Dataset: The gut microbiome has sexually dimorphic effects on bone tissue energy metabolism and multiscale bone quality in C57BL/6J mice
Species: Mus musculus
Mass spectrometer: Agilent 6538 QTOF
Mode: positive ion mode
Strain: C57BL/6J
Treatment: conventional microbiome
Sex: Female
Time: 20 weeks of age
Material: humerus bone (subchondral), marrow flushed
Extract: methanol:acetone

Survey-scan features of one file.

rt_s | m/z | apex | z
897 | 162.912 | 1.5e3 | -
897 | 319.219 | 1.1e3 | -
897 | 132.071 | 9.8e2 | -
898 | 136.996 | 2.7e3 | -
898 | 218.915 | 1.4e3 | -
898 | 111.940 | 1.3e3 | -
901 | 162.916 | 1.3e3 | -
901 | 324.886 | 1.2e3 | -
902 | 100.928 | 2.7e3 | -
902 | 141.957 | 2.3e3 | -
902 | 146.077 | 1.4e3 | -
902 | 110.056 | 1.2e3 | -
903 | 288.918 | 1.6e3 | -
903 | 239.234 | 1.4e3 | -
903 | 262.918 | 1.2e3 | -
906 | 120.964 | 2.1e3 | -
906 | 126.957 | 1.6e3 | -
906 | 164.992 | 1.1e3 | -
906 | 300.910 | 1.0e3 | -
908 | 134.940 | 1.4e3 | -
908 | 109.987 | 1.1e3 | -
908 | 240.958 | 8.8e2 | -
909 | 126.965 | 1.7e3 | -
909 | 212.140 | 1.3e3 | -
909 | 102.937 | 1.3e3 | -
909 | 295.188 | 1.2e3 | -
912 | 215.119 | 1.5e3 | -
912 | 139.104 | 9.9e2 | -
913 | 240.953 | 1.6e3 | -
914 | 114.955 | 2.4e3 | -
914 | 161.977 | 2.0e3 | -
914 | 220.932 | 1.9e3 | -
914 | 158.972 | 1.7e3 | -
914 | 162.123 | 1.1e3 | -
914 | 282.897 | 1.1e3 | -
914 | 1521.953 | 1.0e3 | -
916 | 114.088 | 1.8e3 | -
917 | 113.939 | 1.5e3 | -
918 | 130.155 | 1.5e3 | -
920 | 114.914 | 1.7e3 | -
920 | 218.915 | 1.1e3 | -
920 | 152.901 | 9.1e2 | -
921 | 105.940 | 1.5e3 | -
921 | 256.902 | 1.3e3 | -
923 | 132.099 | 1.4e3 | -
924 | 217.103 | 4.5e3 | -
924 | 305.154 | 1.8e3 | -
924 | 250.174 | 1.1e3 | -
924 | 110.056 | 9.7e2 | -
925 | 100.074 | 1.1e3 | -
927 | 158.976 | 1.7e3 | -
927 | 126.062 | 1.1e3 | -
928 | 137.106 | 2.5e3 | -
928 | 126.965 | 1.6e3 | -
928 | 140.915 | 1.1e3 | -
929 | 193.991 | 1.2e3 | -
931 | 126.997 | 1.7e3 | -
931 | 239.234 | 1.5e3 | -
931 | 175.118 | 8.7e2 | -
932 | 105.068 | 1.2e3 | -
932 | 123.007 | 8.9e2 | -
933 | 285.271 | 2.2e3 | -
933 | 130.982 | 1.1e3 | -
935 | 256.902 | 1.4e3 | -
935 | 297.164 | 1.3e3 | -
935 | 250.174 | 1.0e3 | -
936 | 226.901 | 2.0e3 | -
936 | 102.127 | 1.8e3 | -
938 | 381.291 | 1.4e3 | -
938 | 218.915 | 1.4e3 | -
938 | 176.926 | 1.1e3 | -
939 | 243.936 | 1.6e3 | -
939 | 158.972 | 1.6e3 | -
939 | 262.918 | 1.1e3 | -
939 | 267.113 | 1.1e3 | -
940 | 139.002 | 1.1e3 | -
942 | 130.155 | 1.2e3 | -
943 | 114.955 | 1.9e3 | -
943 | 116.928 | 1.4e3 | -
943 | 319.219 | 1.2e3 | -
943 | 291.187 | 9.3e2 | -
944 | 148.110 | 1.2e3 | -
946 | 141.953 | 2.5e3 | -
946 | 193.923 | 9.4e2 | -
947 | 134.891 | 1.4e3 | -
948 | 161.981 | 1.4e3 | -
950 | 126.957 | 1.3e3 | -
950 | 102.940 | 1.1e3 | -
951 | 111.943 | 1.7e3 | -
951 | 142.945 | 1.6e3 | -
951 | 297.164 | 1.3e3 | -
951 | 124.152 | 1.1e3 | -
952 | 231.905 | 1.9e3 | -
952 | 1521.954 | 1.3e3 | -
952 | 158.946 | 8.1e2 | -
955 | 240.953 | 1.4e3 | -
955 | 126.997 | 1.3e3 | -
957 | 120.968 | 3.4e3 | -
957 | 295.188 | 1.0e3 | -
957 | 164.992 | 9.3e2 | -
957 | 110.056 | 8.3e2 | -
958 | 215.119 | 1.3e3 | -
959 | 217.103 | 4.3e3 | -
959 | 110.941 | 2.1e3 | -
959 | 134.940 | 1.4e3 | -
959 | 141.933 | 1.1e3 | -
959 | 123.007 | 1.0e3 | -
961 | 230.884 | 1.6e3 | -
961 | 214.136 | 1.1e3 | -
961 | 110.067 | 9.5e2 | -
962 | 102.937 | 1.6e3 | -
962 | 128.948 | 1.1e3 | -
963 | 114.951 | 2.0e3 | -
963 | 102.951 | 1.6e3 | -
963 | 162.123 | 1.0e3 | -
963 | 148.110 | 9.5e2 | -
965 | 158.959 | 1.9e3 | -
966 | 138.101 | 6.0e3 | -
966 | 116.992 | 8.6e2 | -
967 | 120.964 | 3.3e3 | -
967 | 137.106 | 2.8e3 | -
967 | 175.915 | 1.2e3 | -
967 | 124.036 | 1.1e3 | -
969 | 111.940 | 1.3e3 | -
970 | 164.992 | 1.4e3 | -
970 | 218.915 | 1.4e3 | -
970 | 178.024 | 9.0e2 | -
974 | 141.957 | 2.2e3 | -
974 | 231.900 | 1.6e3 | -
974 | 146.077 | 1.3e3 | -
976 | 215.119 | 1.3e3 | -
976 | 152.115 | 1.3e3 | -
977 | 256.902 | 1.1e3 | -
978 | 141.953 | 2.3e3 | -
978 | 110.056 | 1.1e3 | -
980 | 102.127 | 1.5e3 | -
980 | 111.943 | 1.2e3 | -
980 | 158.946 | 1.0e3 | -
980 | 175.915 | 9.5e2 | -
981 | 136.996 | 3.1e3 | -
981 | 305.154 | 1.7e3 | -
981 | 126.957 | 1.3e3 | -
981 | 102.937 | 1.2e3 | -
981 | 243.936 | 9.8e2 | -
981 | 267.113 | 9.3e2 | -
982 | 113.935 | 1.3e3 | -
982 | 124.152 | 9.6e2 | -
984 | 161.981 | 1.5e3 | -
984 | 134.093 | 1.5e3 | -
984 | 130.982 | 1.1e3 | -
984 | 140.915 | 8.4e2 | -
985 | 168.951 | 1.7e3 | -
985 | 215.083 | 1.1e3 | -
987 | 220.932 | 1.8e3 | -
987 | 114.914 | 1.5e3 | -
989 | 120.964 | 3.1e3 | -
989 | 143.995 | 2.0e3 | -
989 | 158.976 | 1.9e3 | -
989 | 109.099 | 1.0e3 | -
991 | 108.077 | 1.9e3 | -
992 | 141.957 | 3.2e3 | -
992 | 130.155 | 1.8e3 | -
992 | 116.992 | 1.7e3 | -
993 | 193.991 | 1.4e3 | -
993 | 204.884 | 1.3e3 | -
993 | 120.949 | 1.3e3 | -
993 | 270.912 | 1.1e3 | -
996 | 205.905 | 1.9e3 | -
996 | 142.945 | 1.8e3 | -
996 | 231.905 | 1.8e3 | -
996 | 128.948 | 1.2e3 | -
997 | 217.103 | 4.5e3 | -
997 | 137.102 | 2.5e3 | -
997 | 195.909 | 1.3e3 | -
999 | 294.896 | 1.8e3 | -
999 | 220.927 | 1.7e3 | -
1000 | 174.143 | 2.0e3 | -
1000 | 152.115 | 1.3e3 | -
1002 | 164.925 | 1.4e3 | -
1002 | 150.123 | 1.4e3 | -
1002 | 162.916 | 1.3e3 | -
1002 | 220.880 | 8.6e2 | -
1003 | 295.188 | 1.1e3 | -
1003 | 305.239 | 1.0e3 | -
1004 | 138.101 | 4.4e3 | -
1004 | 110.056 | 1.4e3 | -
1006 | 217.097 | 3.9e3 | -
1006 | 130.982 | 1.5e3 | -
1006 | 184.883 | 1.2e3 | -
1006 | 425.210 | 9.0e2 | -
1007 | 270.912 | 1.2e3 | -
1008 | 102.127 | 1.3e3 | -
1008 | 152.901 | 1.2e3 | -
1011 | 126.124 | 2.2e3 | -
1011 | 114.966 | 1.2e3 | -
1011 | 114.088 | 1.1e3 | -
1012 | 126.997 | 1.7e3 | -
1012 | 116.992 | 1.6e3 | -
1012 | 193.991 | 1.3e3 | -
1014 | 120.968 | 4.0e3 | -
